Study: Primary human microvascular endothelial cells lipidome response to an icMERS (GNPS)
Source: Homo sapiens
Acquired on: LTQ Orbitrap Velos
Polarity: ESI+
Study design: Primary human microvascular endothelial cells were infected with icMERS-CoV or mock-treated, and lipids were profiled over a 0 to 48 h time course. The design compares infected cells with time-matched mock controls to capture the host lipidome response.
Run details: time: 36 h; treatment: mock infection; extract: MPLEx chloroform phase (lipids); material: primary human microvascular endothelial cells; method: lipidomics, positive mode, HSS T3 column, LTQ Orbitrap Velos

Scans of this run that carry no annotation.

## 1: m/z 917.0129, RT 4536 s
183.146 2
211.227 3
342.373 2
594.608 2
617.711 2
819.030 3
856.826 2
863.885 3
881.071 2
882.107 10
897.929 3
899.052 37
900.027 100

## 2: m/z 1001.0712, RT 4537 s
104.970 46
107.064 42
122.995 53
123.117 49
243.173 76
458.746 57
651.293 50
824.243 44
898.966 51
917.271 69
927.037 100
983.076 88

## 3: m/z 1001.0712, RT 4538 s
927.094 9
948.061 12
966.036 100
983.055 20
984.160 32

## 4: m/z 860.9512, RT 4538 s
90.864 2
97.101 6
103.960 2
104.922 2
111.117 4
125.000 3
157.817 2
184.074 100
185.077 4
300.326 17
305.113 2
338.376 5
354.374 3
356.389 22
466.477 2
472.833 3
528.713 2
576.653 3
614.524 2
814.912 3
842.942 3
860.955 51

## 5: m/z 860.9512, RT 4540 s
184.116 2
356.414 6
815.145 3
842.136 3
843.135 15
844.016 100

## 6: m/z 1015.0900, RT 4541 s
297.243 4
356.392 3
437.449 3
647.659 3
659.698 13
687.781 16
713.714 4
715.799 14
717.829 3
902.168 4
941.146 6
942.127 4
954.434 6
957.149 3
959.160 5
979.116 11
980.192 70
981.286 3
983.193 3
985.191 4
997.056 52
998.124 100

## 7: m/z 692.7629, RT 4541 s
244.264 1
272.295 1
282.316 16
286.310 1
338.379 1
352.394 6
356.389 1
380.426 6
384.421 1
436.488 1
520.582 1
562.630 1
604.676 1
674.754 6
675.759 1
692.765 100

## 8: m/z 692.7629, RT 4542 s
272.291 8
282.305 37
286.288 6
352.424 21
353.406 5
370.429 3
380.454 20
520.633 11
522.662 3
538.606 11
562.685 6
604.725 16
674.845 100
675.810 68

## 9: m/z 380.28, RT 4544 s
123.135 6
155.056 7
198.945 9
253.237 8
278.267 8
280.278 9
293.088 11
305.064 5
306.090 8
309.286 7
317.292 12
319.174 7
320.198 17
321.186 13
321.969 9
334.729 7
337.290 17
344.283 7
348.355 10
362.333 100
363.362 35
364.195 10

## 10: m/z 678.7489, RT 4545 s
272.316 50
300.319 100
300.920 3
310.353 14
314.359 3
328.393 2
338.415 9
340.416 8
356.416 16
398.484 3
524.578 3
548.662 7
590.754 5
660.815 7
661.657 9

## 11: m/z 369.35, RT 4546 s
109.124 13
147.106 69
161.154 74
165.130 12
175.217 39
179.200 15
201.224 16
203.175 71
205.248 28
215.213 32
217.137 45
229.220 40
233.249 73
243.182 100
257.309 68
259.326 67
261.323 14
271.312 19
287.278 59
327.324 17
351.262 13
352.342 39

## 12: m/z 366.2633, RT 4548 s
235.146 3
254.196 5
264.224 3
265.329 4
279.044 7
284.355 3
292.252 3
307.377 4
309.073 100
320.757 5
322.364 5
340.111 22
348.136 23
349.341 31

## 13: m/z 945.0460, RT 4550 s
604.971 3
620.852 2
650.898 2
660.971 2
909.193 3
910.089 8
926.594 22
927.449 47
928.180 100

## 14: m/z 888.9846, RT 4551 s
300.341 8
356.419 5
426.001 2
549.521 4
566.890 4
576.632 2
577.845 3
589.541 5
591.631 2
603.549 3
604.524 2
605.824 3
617.619 3
734.922 2
816.990 3
854.120 3
855.125 2
870.427 8
871.171 31
872.049 100
872.729 3

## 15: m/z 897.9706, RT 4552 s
505.546 8
547.642 8
561.725 8
575.712 8
589.737 7
603.819 8
617.833 11
631.846 13
645.759 12
659.712 10
673.830 9
687.858 10
701.886 9
729.952 12
743.979 12
758.029 7
771.962 10
799.982 11
814.047 13
828.088 12
842.128 18
880.080 100

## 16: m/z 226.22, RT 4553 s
71.065 6
108.036 3
123.042 11
124.139 8
156.105 5
164.108 28
165.057 6
167.193 23
170.045 3
180.234 100
184.164 14
185.157 15
208.136 87
209.171 44

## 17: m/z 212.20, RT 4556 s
55.019 4
58.022 100
113.104 11
124.134 25
138.119 26
139.042 17
141.147 53
141.909 8
154.192 8
168.037 7
171.066 27
179.151 55
184.203 12

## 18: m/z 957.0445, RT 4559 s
309.371 2
578.649 3
619.729 2
690.764 3
746.790 5
774.996 5
789.022 6
817.093 5
858.953 14
872.786 6
884.034 3
897.098 3
899.095 7
900.831 10
915.067 7
921.045 9
922.061 45
923.021 4
925.190 4
938.138 8
939.130 64
940.047 100

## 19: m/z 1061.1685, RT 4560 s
1006.093 7
1008.213 3
1012.203 2
1025.139 14
1026.224 9
1043.223 100
1044.218 8

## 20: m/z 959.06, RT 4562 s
340.363 2
603.817 6
621.573 3
631.650 5
659.826 4
687.945 4
704.967 2
860.301 2
861.271 2
875.260 3
899.179 4
923.195 5
924.207 33
925.070 2
929.286 4
940.528 10
941.262 74
942.133 100

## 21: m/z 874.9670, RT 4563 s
300.374 3
562.654 9
563.767 3
575.629 10
577.657 8
590.733 6
601.666 4
603.811 3
618.819 5
619.747 3
646.847 2
689.778 4
829.078 2
840.005 2
857.040 35
858.020 100
858.657 3

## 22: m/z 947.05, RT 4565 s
225.195 2
927.525 3
928.414 9
929.342 38
930.084 100

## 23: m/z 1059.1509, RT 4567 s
295.324 3
343.336 3
411.424 3
498.852 3
523.707 3
617.182 3
631.718 3
744.930 3
761.428 3
929.130 4
930.166 4
946.242 3
963.300 3
983.247 9
988.913 3
1003.117 7
1006.220 35
1024.208 95
1031.344 3
1040.657 6
1041.359 59
1042.356 100

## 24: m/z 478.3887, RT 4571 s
168.137 12
252.195 7
270.317 7
279.311 6
293.270 5
305.354 4
308.272 5
309.362 6
310.293 5
348.368 8
353.090 4
376.058 8
414.351 5
420.278 20
421.329 13
422.420 6
433.350 7
434.662 5
442.369 6
452.003 5
460.395 100
461.439 37

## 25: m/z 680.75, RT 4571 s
339.381 3
356.389 49
357.392 100
358.395 50
680.757 3

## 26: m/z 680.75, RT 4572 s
358.405 100
663.234 2

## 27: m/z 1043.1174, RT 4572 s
97.102 37
98.049 40
100.091 38
102.971 31
136.870 35
217.785 34
219.971 38
244.167 33
281.192 34
292.135 44
315.003 36
422.493 37
477.966 41
533.439 33
659.340 40
729.176 47
969.084 100

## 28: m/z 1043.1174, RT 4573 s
950.308 2
964.343 2
969.285 7
990.261 17
1007.287 7
1008.248 100
1025.312 12
1026.301 28

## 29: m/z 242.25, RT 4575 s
59.014 2
143.129 100
154.171 4
156.166 8
160.186 3
179.135 7
182.110 53
182.978 20
187.206 3
196.195 33
200.126 15
210.191 2
214.229 2

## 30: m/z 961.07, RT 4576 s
356.372 2
554.684 2
577.599 4
603.786 3
605.752 8
633.666 3
661.782 4
687.787 5
689.782 4
806.194 2
807.150 3
901.073 2
925.364 5
926.037 17
927.049 7
942.570 4
943.336 35
944.029 100
945.012 20
